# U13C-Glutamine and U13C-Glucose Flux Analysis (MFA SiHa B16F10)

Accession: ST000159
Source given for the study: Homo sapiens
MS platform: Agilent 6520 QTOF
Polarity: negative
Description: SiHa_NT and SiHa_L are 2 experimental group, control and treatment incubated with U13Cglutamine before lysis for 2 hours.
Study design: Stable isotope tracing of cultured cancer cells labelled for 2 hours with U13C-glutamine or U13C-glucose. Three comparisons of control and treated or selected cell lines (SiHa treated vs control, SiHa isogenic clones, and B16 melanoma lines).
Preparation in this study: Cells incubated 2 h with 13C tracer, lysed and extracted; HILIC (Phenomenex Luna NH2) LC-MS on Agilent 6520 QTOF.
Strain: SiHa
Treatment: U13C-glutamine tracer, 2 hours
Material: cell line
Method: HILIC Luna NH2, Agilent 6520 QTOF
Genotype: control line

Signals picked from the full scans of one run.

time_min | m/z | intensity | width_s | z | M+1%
29.28 | 325.027 | 1.1e3 | 11 | - | -
29.28 | 254.905 | 1.0e3 | 15 | - | -
29.30 | 177.040 | 2.1e3 | 49 | - | -
29.30 | 196.904 | 1.2e3 | 12 | - | -
29.30 | 836.538 | 1.1e3 | 36 | - | -
29.32 | 872.677 | 1.1e3 | 5 | - | -
29.33 | 233.045 | 1.6e3 | 11 | - | -
29.33 | 517.855 | 1.1e3 | 8 | - | -
29.35 | 270.881 | 2.3e3 | 142 | - | -
29.35 | 745.557 | 2.2e3 | 102 | - | -
29.35 | 261.127 | 1.1e3 | 52 | - | -
29.38 | 455.838 | 1.2e3 | 14 | - | -
29.38 | 143.107 | 1.1e3 | 61 | - | -
29.40 | 364.890 | 1.1e3 | 63 | - | -
29.40 | 263.102 | 9.9e2 | 6 | - | -
29.43 | 439.879 | 1.2e3 | 23 | - | -
29.43 | 533.815 | 1.0e3 | 11 | - | -
29.45 | 196.908 | 1.3e3 | 9 | - | -
29.45 | 517.851 | 1.1e3 | 91 | - | -
29.48 | 249.027 | 1.5e3 | 6 | - | -
29.50 | 458.830 | 1.6e3 | 63 | - | -
29.50 | 361.192 | 1.2e3 | 13 | - | -
29.53 | 295.157 | 1.1e3 | 44 | - | -
29.55 | 267.148 | 1.6e3 | 38 | - | -
29.55 | 291.100 | 1.0e3 | 21 | - | -
29.58 | 330.291 | 2.0e3 | 61 | - | -
29.58 | 533.810 | 1.3e3 | 45 | - | -
29.60 | 439.875 | 1.1e3 | 8 | - | -
29.63 | 361.184 | 1.0e3 | 8 | - | -
29.65 | 195.035 | 1.4e3 | 9 | - | -
29.67 | 209.065 | 1.0e3 | 11 | - | -
29.68 | 194.935 | 2.8e3 | 24 | - | -
29.70 | 330.991 | 1.1e3 | 65 | - | -
29.70 | 407.264 | 1.1e3 | 24 | - | -
29.73 | 265.008 | 9.9e2 | 11 | - | -
29.75 | 887.563 | 1.6e3 | 33 | 1 | 57
29.75 | 361.189 | 1.3e3 | 18 | - | -
29.75 | 171.139 | 1.2e3 | 84 | - | -
29.75 | 263.103 | 1.1e3 | 12 | - | -
29.77 | 134.973 | 1.2e3 | 45 | - | -
29.78 | 249.026 | 1.6e3 | 6 | - | -
29.78 | 254.906 | 1.0e3 | 23 | - | -
29.80 | 325.027 | 1.4e3 | 26 | - | -
29.82 | 455.835 | 1.4e3 | 112 | - | -
29.82 | 312.904 | 1.4e3 | 41 | - | -
29.82 | 312.988 | 1.2e3 | 8 | - | -
29.82 | 494.951 | 1.2e3 | 19 | - | -
29.82 | 770.570 | 1.1e3 | 70 | - | -
29.83 | 291.098 | 1.1e3 | 24 | - | -
29.85 | 195.033 | 1.8e3 | 127 | - | -
29.87 | 409.243 | 1.6e3 | 90 | - | -
29.88 | 249.029 | 1.7e3 | 5 | - | -
29.88 | 863.565 | 1.4e3 | 22 | 1 | 67
29.88 | 176.932 | 1.1e3 | 15 | - | -
29.90 | 312.985 | 1.4e3 | 43 | - | -
29.92 | 465.150 | 1.4e3 | 11 | - | -
29.93 | 209.068 | 1.2e3 | 53 | - | -
29.93 | 339.897 | 1.0e3 | 42 | - | -
29.97 | 334.144 | 1.2e3 | 19 | - | -
30.00 | 794.310 | 2.1e3 | 60 | 1 | 59
30.02 | 399.861 | 1.1e3 | 31 | - | -
30.03 | 871.684 | 2.4e3 | 113 | - | -
30.03 | 254.904 | 1.2e3 | 17 | - | -
30.05 | 233.046 | 1.7e3 | 52 | - | -
30.05 | 726.577 | 1.4e3 | 125 | - | -
30.05 | 312.900 | 1.3e3 | 16 | - | -
30.05 | 409.239 | 1.3e3 | 12 | - | -
30.07 | 285.046 | 2.4e3 | 19 | 1 | 20
30.08 | 318.148 | 1.2e3 | 47 | - | -
30.10 | 194.938 | 2.7e3 | 16 | - | -
30.10 | 208.071 | 2.6e3 | 153 | - | -
30.10 | 518.848 | 1.9e3 | 149 | - | -
30.10 | 788.543 | 1.8e3 | 58 | - | -
30.10 | 194.904 | 1.8e3 | 14 | - | -
30.10 | 214.913 | 1.3e3 | 82 | - | -
30.12 | 873.671 | 2.3e3 | 140 | - | -
30.12 | 354.852 | 1.1e3 | 8 | - | -
30.12 | 334.140 | 1.0e3 | 7 | - | -
30.15 | 430.831 | 1.5e3 | 8 | - | -
30.15 | 829.286 | 1.2e3 | 58 | - | -
30.17 | 290.060 | 1.0e3 | 8 | - | -
30.18 | 870.621 | 1.7e3 | 78 | - | -
30.20 | 820.584 | 1.1e3 | 53 | - | -
30.20 | 830.285 | 9.9e2 | 25 | - | -
30.23 | 874.670 | 1.5e3 | 81 | - | -
30.23 | 235.181 | 1.4e3 | 27 | - | -
30.27 | 439.111 | 1.0e3 | 43 | - | -
30.30 | 275.107 | 2.2e3 | 37 | - | -
30.30 | 285.050 | 2.1e3 | 8 | - | -
30.30 | 312.904 | 1.3e3 | 91 | - | -
30.30 | 430.834 | 1.2e3 | 31 | - | -
30.32 | 465.153 | 1.3e3 | 15 | - | -
30.32 | 415.872 | 1.2e3 | 10 | - | -
30.35 | 367.243 | 1.3e3 | 62 | - | -
30.37 | 318.890 | 1.7e3 | 16 | - | -
30.38 | 141.016 | 1.1e3 | 91 | - | -
30.42 | 441.131 | 2.0e3 | 100 | - | -
30.42 | 291.100 | 1.2e3 | 20 | - | -
30.42 | 254.906 | 1.0e3 | 32 | - | -
30.43 | 195.032 | 1.1e3 | 10 | - | -
30.45 | 325.028 | 1.5e3 | 60 | - | -
30.45 | 264.006 | 1.4e3 | 40 | - | -
30.50 | 275.106 | 1.9e3 | 18 | - | -
30.50 | 536.804 | 1.0e3 | 16 | 1 | 45
30.52 | 820.588 | 1.2e3 | 63 | - | -
30.52 | 494.948 | 1.1e3 | 59 | - | -
30.55 | 872.682 | 1.8e3 | 68 | - | -
30.55 | 844.606 | 1.7e3 | 69 | - | -
30.57 | 465.153 | 1.3e3 | 9 | - | -
30.58 | 285.046 | 2.2e3 | 180 | - | -
30.60 | 194.932 | 2.5e3 | 7 | - | -
30.63 | 500.839 | 1.3e3 | 78 | - | -
30.63 | 380.910 | 9.8e2 | 5 | - | -
30.65 | 261.128 | 9.9e2 | 18 | - | -
30.68 | 249.032 | 1.7e3 | 6 | - | -
30.68 | 334.143 | 1.2e3 | 132 | - | -
30.70 | 176.980 | 1.0e3 | 33 | - | -
30.72 | 194.936 | 2.5e3 | 7 | - | -
30.72 | 361.189 | 1.0e3 | 11 | - | -
30.73 | 291.101 | 1.1e3 | 17 | - | -
30.77 | 233.047 | 1.5e3 | 19 | - | -
30.80 | 293.890 | 1.9e3 | 106 | - | -
30.80 | 463.323 | 1.2e3 | 16 | - | -
30.83 | 275.106 | 2.0e3 | 85 | - | -
30.83 | 318.888 | 1.5e3 | 122 | - | -
30.83 | 874.657 | 1.3e3 | 39 | - | -
30.83 | 380.908 | 1.1e3 | 12 | - | -
30.85 | 536.806 | 1.1e3 | 62 | 1 | 46
30.87 | 846.623 | 2.6e3 | 144 | - | -
30.87 | 270.882 | 1.7e3 | 122 | - | -
30.87 | 430.833 | 1.1e3 | 29 | - | -
30.88 | 173.076 | 1.2e3 | 91 | - | -
30.92 | 312.985 | 1.3e3 | 46 | - | -
30.92 | 254.904 | 1.1e3 | 31 | - | -
30.92 | 196.905 | 1.0e3 | 18 | - | -
30.93 | 318.885 | 1.3e3 | 9 | - | -
30.95 | 367.243 | 1.3e3 | 55 | - | -
30.97 | 194.934 | 2.7e3 | 56 | - | -
30.97 | 209.068 | 1.1e3 | 44 | - | -
31.00 | 847.635 | 1.7e3 | 63 | - | -
31.02 | 318.148 | 1.1e3 | 44 | - | -
31.03 | 211.077 | 2.1e3 | 28 | - | -
31.05 | 806.994 | 1.8e3 | 10 | - | -
31.07 | 194.937 | 2.4e3 | 7 | - | -
31.07 | 177.042 | 1.9e3 | 15 | - | -
31.08 | 264.008 | 1.1e3 | 9 | - | -
31.10 | 249.029 | 1.7e3 | 8 | - | -
31.10 | 254.906 | 1.3e3 | 42 | - | -
31.12 | 848.608 | 2.6e3 | 134 | 1 | 47
31.12 | 289.057 | 2.6e3 | 10 | - | -
31.12 | 465.153 | 1.3e3 | 12 | - | -
31.20 | 249.024 | 1.8e3 | 10 | - | -
31.22 | 847.630 | 1.6e3 | 70 | - | -
31.23 | 874.641 | 1.2e3 | 83 | - | -
31.23 | 318.149 | 1.0e3 | 29 | - | -
31.27 | 234.923 | 1.8e3 | 78 | - | -
31.27 | 120.035 | 1.1e3 | 12 | - | -
31.28 | 208.071 | 2.5e3 | 158 | - | -
31.28 | 211.076 | 1.8e3 | 18 | - | -
31.28 | 463.324 | 1.3e3 | 20 | - | -
31.30 | 291.101 | 1.1e3 | 28 | - | -
31.30 | 818.583 | 1.0e3 | 53 | - | -
31.32 | 249.026 | 1.7e3 | 11 | - | -
31.33 | 214.912 | 1.2e3 | 63 | - | -
31.35 | 120.037 | 1.7e3 | 14 | - | -
31.35 | 214.915 | 1.1e3 | 7 | - | -
31.37 | 312.981 | 1.1e3 | 11 | - | -
31.43 | 415.873 | 1.2e3 | 73 | - | -
31.43 | 134.972 | 1.1e3 | 30 | - | -
31.45 | 249.031 | 2.0e3 | 17 | - | -
31.45 | 465.167 | 1.7e3 | 9 | - | -
31.48 | 325.032 | 1.6e3 | 8 | - | -
31.48 | 195.033 | 1.2e3 | 36 | - | -
31.53 | 412.824 | 1.9e3 | 74 | - | -
31.53 | 318.148 | 1.3e3 | 32 | - | -
31.53 | 209.067 | 1.1e3 | 8 | - | -
31.57 | 257.924 | 1.7e3 | 166 | - | -
31.58 | 473.845 | 2.0e3 | 68 | - | -
31.58 | 288.907 | 1.9e3 | 8 | - | -
31.63 | 465.151 | 1.3e3 | 17 | - | -
31.63 | 141.014 | 1.2e3 | 38 | - | -
31.67 | 249.031 | 1.8e3 | 7 | - | -
31.67 | 176.929 | 1.2e3 | 39 | - | -
31.68 | 233.046 | 1.9e3 | 145 | - | -
31.72 | 457.832 | 1.1e3 | 86 | - | -
31.72 | 872.655 | 1.1e3 | 15 | - | -
31.73 | 202.054 | 1.0e3 | 76 | - | -
31.77 | 728.558 | 1.6e3 | 94 | - | -
31.77 | 134.972 | 1.2e3 | 21 | - | -
31.80 | 264.007 | 1.4e3 | 42 | - | -
31.80 | 358.878 | 1.0e3 | 49 | - | -
31.82 | 141.017 | 1.0e3 | 25 | - | -
31.83 | 249.026 | 1.9e3 | 17 | - | -
31.83 | 194.904 | 1.6e3 | 16 | - | -
31.83 | 176.982 | 1.1e3 | 52 | - | -
31.83 | 272.103 | 1.0e3 | 18 | - | -
31.85 | 352.858 | 2.0e3 | 45 | - | -
31.85 | 370.868 | 1.5e3 | 84 | - | -
31.87 | 312.905 | 1.3e3 | 26 | - | -
31.88 | 235.181 | 1.5e3 | 121 | - | -
